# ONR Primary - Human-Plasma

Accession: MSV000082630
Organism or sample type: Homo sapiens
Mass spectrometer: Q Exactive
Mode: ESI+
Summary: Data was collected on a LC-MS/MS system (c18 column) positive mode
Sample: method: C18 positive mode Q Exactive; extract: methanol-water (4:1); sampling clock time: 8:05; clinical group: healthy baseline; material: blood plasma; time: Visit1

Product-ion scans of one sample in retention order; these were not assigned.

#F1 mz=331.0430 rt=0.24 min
{56.9652 | 247 / 80.9479 | 737 / 82.9449 | 620 / 96.9218 | 819 / 98.9186 | 157 / 140.0680 | 248 / 164.0231 | 84 / 199.0755 | 179 / 214.0568 | 78 / 225.0543 | 402 / 243.0653 | 601 / 269.0436 | 332 / 287.0547 | 1000 / 305.0659 | 206}

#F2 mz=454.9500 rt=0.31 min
{80.9480 | 400 / 96.9217 | 106 / 396.9901 | 1000 / 397.9915 | 75 / 408.9845 | 59 / 418.9809 | 313 / 454.9491 | 60}

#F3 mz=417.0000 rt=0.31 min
{62.9820 | 53 / 80.9480 | 80 / 199.9906 | 295 / 255.0324 | 126 / 269.0489 | 54 / 323.0197 | 73 / 337.0347 | 63 / 359.0434 | 92 / 381.0255 | 1000 / 382.0282 | 72}

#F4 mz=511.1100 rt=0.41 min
{225.0546 | 139 / 243.0652 | 226 / 269.0438 | 112 / 287.0544 | 481 / 305.0652 | 152 / 331.0447 | 1000}

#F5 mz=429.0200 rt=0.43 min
{56.9651 | 45 / 225.0536 | 223 / 243.0648 | 283 / 261.0742 | 66 / 269.0436 | 166 / 287.0541 | 528 / 305.0646 | 224 / 331.0443 | 1000 / 332.0482 | 76}

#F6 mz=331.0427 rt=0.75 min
{56.9652 | 448 / 125.1070 | 125 / 164.0232 | 120 / 199.0753 | 300 / 200.0229 | 100 / 201.0554 | 96 / 217.0859 | 94 / 225.0546 | 649 / 243.0654 | 655 / 261.0753 | 141 / 269.0441 | 381 / 287.0543 | 1000 / 305.0652 | 294 / 331.0459 | 581}

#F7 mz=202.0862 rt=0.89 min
{156.0810 | 156 / 157.0762 | 96 / 184.0755 | 1000 / 202.0861 | 445}

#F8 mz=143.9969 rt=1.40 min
{84.9598 | 1000 / 97.0076 | 160 / 102.9702 | 217 / 120.0235 | 385 / 120.9809 | 113 / 122.0192 | 391}

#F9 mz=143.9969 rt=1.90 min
{84.9597 | 1000 / 97.0075 | 178 / 102.9702 | 244 / 120.0235 | 532 / 120.9808 | 132 / 122.0191 | 522}

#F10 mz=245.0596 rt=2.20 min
{86.0960 | 61 / 106.8544 | 40 / 163.0057 | 51 / 165.9937 | 59 / 181.0164 | 370 / 184.0044 | 95 / 199.0273 | 1000 / 217.0382 | 175}

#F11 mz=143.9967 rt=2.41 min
{84.9597 | 1000 / 97.0075 | 263 / 102.0129 | 46 / 102.9702 | 235 / 120.0235 | 714 / 120.9807 | 133 / 122.0191 | 807}

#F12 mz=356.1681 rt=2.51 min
{233.2500 | 34 / 339.9380 | 33 / 356.1697 | 1000}

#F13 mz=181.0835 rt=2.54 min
{56.9400 | 45 / 56.9652 | 1000 / 78.9120 | 52 / 97.9912 | 348 / 106.1088 | 66 / 116.0016 | 421 / 116.9721 | 852 / 134.0123 | 301 / 139.9888 | 76 / 140.0681 | 384 / 140.9510 | 272 / 148.9612 | 74}

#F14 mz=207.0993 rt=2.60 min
{84.9597 | 1000 / 102.9702 | 227 / 125.9863 | 68 / 143.9966 | 401 / 149.0593 | 60 / 162.0077 | 43 / 207.0988 | 443}

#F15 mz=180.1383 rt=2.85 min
{56.9652 | 1000 / 97.9912 | 492 / 116.0017 | 656 / 116.9720 | 223 / 134.0123 | 449 / 140.0679 | 74 / 152.0228 | 40 / 180.1377 | 451}

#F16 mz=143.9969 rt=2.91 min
{78.9971 | 45 / 79.0181 | 48 / 84.9597 | 1000 / 97.0076 | 308 / 102.0130 | 57 / 102.9702 | 236 / 120.0235 | 771 / 120.9806 | 110 / 122.0191 | 876}

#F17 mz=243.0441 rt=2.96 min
{179.0009 | 141 / 197.0119 | 1000 / 215.0225 | 417}

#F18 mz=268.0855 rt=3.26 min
{68.0461 | 75 / 114.0655 | 66 / 227.0592 | 558 / 245.0692 | 1000 / 263.0800 | 546}

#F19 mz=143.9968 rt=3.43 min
{60.9580 | 65 / 70.0128 | 42 / 78.9970 | 55 / 79.0180 | 272 / 84.9597 | 823 / 88.0230 | 201 / 97.0075 | 302 / 102.9701 | 211 / 120.0234 | 506 / 120.9804 | 85 / 122.0190 | 1000}

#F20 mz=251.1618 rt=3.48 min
{107.0652 | 68 / 220.1330 | 79 / 229.0739 | 122 / 251.1610 | 1000}

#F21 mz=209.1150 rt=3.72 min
{50.0776 | 56 / 55.9802 | 57 / 64.0005 | 57 / 84.9596 | 1000 / 102.9702 | 91 / 120.9806 | 96 / 143.9967 | 297 / 149.0599 | 103 / 181.0136 | 78 / 209.1157 | 624}

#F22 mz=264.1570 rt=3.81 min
{101.0533 | 59 / 123.8414 | 69 / 135.9082 | 58 / 240.9103 | 110 / 264.1562 | 1000}

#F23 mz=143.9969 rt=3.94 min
{56.9652 | 55 / 60.9581 | 72 / 78.9973 | 45 / 79.0181 | 233 / 84.9597 | 825 / 88.0232 | 159 / 97.0075 | 261 / 102.9702 | 189 / 120.0235 | 496 / 120.9803 | 105 / 122.0191 | 1000}

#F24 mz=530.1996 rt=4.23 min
{154.9326 | 93 / 172.9426 | 485 / 190.9532 | 461 / 195.9586 | 265 / 213.9693 | 277 / 354.8839 | 61 / 363.1834 | 70 / 425.1287 | 330 / 443.1404 | 1000}

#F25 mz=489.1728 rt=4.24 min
{56.9652 | 46 / 105.0018 | 53 / 154.9322 | 58 / 172.9427 | 266 / 190.9536 | 229 / 198.8122 | 45 / 213.9685 | 74 / 232.7332 | 46 / 327.1638 | 65 / 345.1760 | 55 / 363.1841 | 66 / 407.1175 | 174 / 425.1309 | 345 / 443.1398 | 1000}

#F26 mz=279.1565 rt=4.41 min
{67.9563 | 47 / 80.9477 | 243 / 149.0235 | 61 / 201.8018 | 56 / 279.1566 | 1000}

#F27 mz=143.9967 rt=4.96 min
{56.9651 | 63 / 60.9580 | 94 / 62.9294 | 174 / 79.0180 | 454 / 84.9597 | 712 / 88.0231 | 291 / 97.0076 | 152 / 102.9701 | 143 / 103.9556 | 117 / 120.0233 | 207 / 120.9650 | 93 / 120.9806 | 65 / 121.9660 | 1000 / 122.0191 | 856}

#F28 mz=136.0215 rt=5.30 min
{81.0702 | 29 / 91.0540 | 63 / 93.0698 | 42 / 95.0851 | 30 / 107.0491 | 46 / 107.0849 | 30 / 109.0762 | 50 / 109.8919 | 24 / 111.9683 | 38 / 136.0215 | 1000}

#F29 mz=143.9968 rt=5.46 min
{56.9652 | 117 / 60.9581 | 101 / 62.9294 | 170 / 70.0128 | 150 / 79.0179 | 783 / 84.9597 | 528 / 88.0231 | 542 / 97.0075 | 95 / 102.9700 | 139 / 103.9555 | 85 / 120.0232 | 157 / 120.9648 | 98 / 121.9660 | 1000 / 122.0191 | 637}

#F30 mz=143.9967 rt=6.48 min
{56.9651 | 140 / 60.9581 | 88 / 62.9294 | 200 / 70.0128 | 134 / 79.0180 | 985 / 84.9597 | 365 / 88.0231 | 566 / 97.0287 | 40 / 102.9700 | 84 / 103.9553 | 45 / 120.0235 | 97 / 120.9648 | 42 / 121.9660 | 1000 / 122.0194 | 194}

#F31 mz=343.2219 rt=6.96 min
{81.0701 | 52 / 83.9950 | 38 / 84.8975 | 40 / 93.0485 | 43 / 106.0502 | 104 / 112.0995 | 120 / 343.2219 | 1000}

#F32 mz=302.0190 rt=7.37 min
{61.9123 | 51 / 70.0654 | 314 / 72.9374 | 112 / 90.9474 | 116 / 112.0995 | 1000 / 116.9504 | 139 / 132.9456 | 64 / 173.8921 | 68 / 192.2069 | 67 / 285.7086 | 83}

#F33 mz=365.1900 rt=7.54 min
{81.0702 | 44 / 279.1029 | 152 / 281.1182 | 242 / 283.1353 | 49 / 299.1291 | 229 / 301.1452 | 1000 / 302.1507 | 58 / 319.1558 | 740 / 320.1595 | 43 / 337.1654 | 45 / 347.2921 | 43}

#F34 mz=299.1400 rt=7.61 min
{67.0338 | 54 / 71.0856 | 79 / 112.0987 | 84 / 252.8283 | 70 / 256.2646 | 86 / 257.2664 | 1000 / 258.2704 | 108 / 299.1378 | 710}

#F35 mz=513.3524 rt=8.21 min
{133.0384 | 59 / 149.9557 | 58 / 201.0653 | 62 / 243.7380 | 71 / 267.1343 | 78 / 333.9257 | 79 / 338.0274 | 76 / 436.0836 | 71 / 440.2605 | 79 / 513.3522 | 1000}

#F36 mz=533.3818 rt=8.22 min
{58.9434 | 48 / 69.9222 | 68 / 83.9112 | 62 / 87.0485 | 59 / 153.8767 | 65 / 223.0181 | 68 / 253.1410 | 629 / 255.1569 | 1000 / 407.4028 | 73 / 430.7370 | 78 / 469.0779 | 77 / 533.3766 | 105}

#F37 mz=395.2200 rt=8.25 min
{116.9719 | 364 / 116.9843 | 236 / 130.9999 | 252 / 145.0160 | 226 / 158.9950 | 357 / 173.0105 | 605 / 174.9903 | 787 / 177.0053 | 460 / 189.0054 | 761 / 199.0257 | 224 / 209.0833 | 261 / 313.1677 | 395 / 331.1775 | 1000 / 349.1882 | 537}

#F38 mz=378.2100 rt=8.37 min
{57.0703 | 47 / 81.0701 | 56 / 90.9475 | 56 / 115.0492 | 40 / 148.8839 | 44 / 265.3263 | 47 / 333.1501 | 169 / 335.1670 | 498 / 336.1699 | 57 / 337.1824 | 1000 / 338.1858 | 54 / 355.1924 | 879 / 378.2081 | 78}

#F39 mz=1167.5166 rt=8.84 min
{297.1225 | 1000 / 298.1256 | 49 / 299.1382 | 348 / 583.2537 | 361}

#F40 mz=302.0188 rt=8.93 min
{62.8928 | 127 / 112.0990 | 376 / 224.2713 | 173 / 241.1334 | 177 / 255.1124 | 1000 / 256.1178 | 254 / 283.1083 | 177}

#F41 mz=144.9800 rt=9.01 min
{62.9294 | 204 / 103.9555 | 105 / 121.9660 | 1000 / 144.9821 | 45}

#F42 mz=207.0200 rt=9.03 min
{113.9636 | 42 / 115.9640 | 1000 / 116.9721 | 48 / 133.9746 | 346 / 165.1136 | 65 / 165.9910 | 57 / 184.0012 | 106}

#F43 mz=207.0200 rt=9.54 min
{115.9639 | 1000 / 116.9718 | 55 / 133.9744 | 364 / 184.0013 | 114}

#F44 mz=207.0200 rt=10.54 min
{115.9639 | 1000 / 116.9716 | 49 / 133.9745 | 337 / 156.9906 | 56 / 165.9910 | 57 / 184.0018 | 107}

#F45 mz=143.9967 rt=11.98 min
{56.9652 | 155 / 60.9580 | 117 / 62.9294 | 135 / 70.0128 | 133 / 79.0180 | 1000 / 84.9597 | 773 / 88.0231 | 704 / 102.9701 | 174 / 103.9554 | 83 / 120.0234 | 75 / 120.9647 | 248 / 120.9802 | 75 / 121.9660 | 772 / 122.0191 | 360}

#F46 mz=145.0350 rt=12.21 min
{62.9294 | 80 / 84.9597 | 128 / 97.0075 | 95 / 121.9660 | 398 / 122.0191 | 1000}
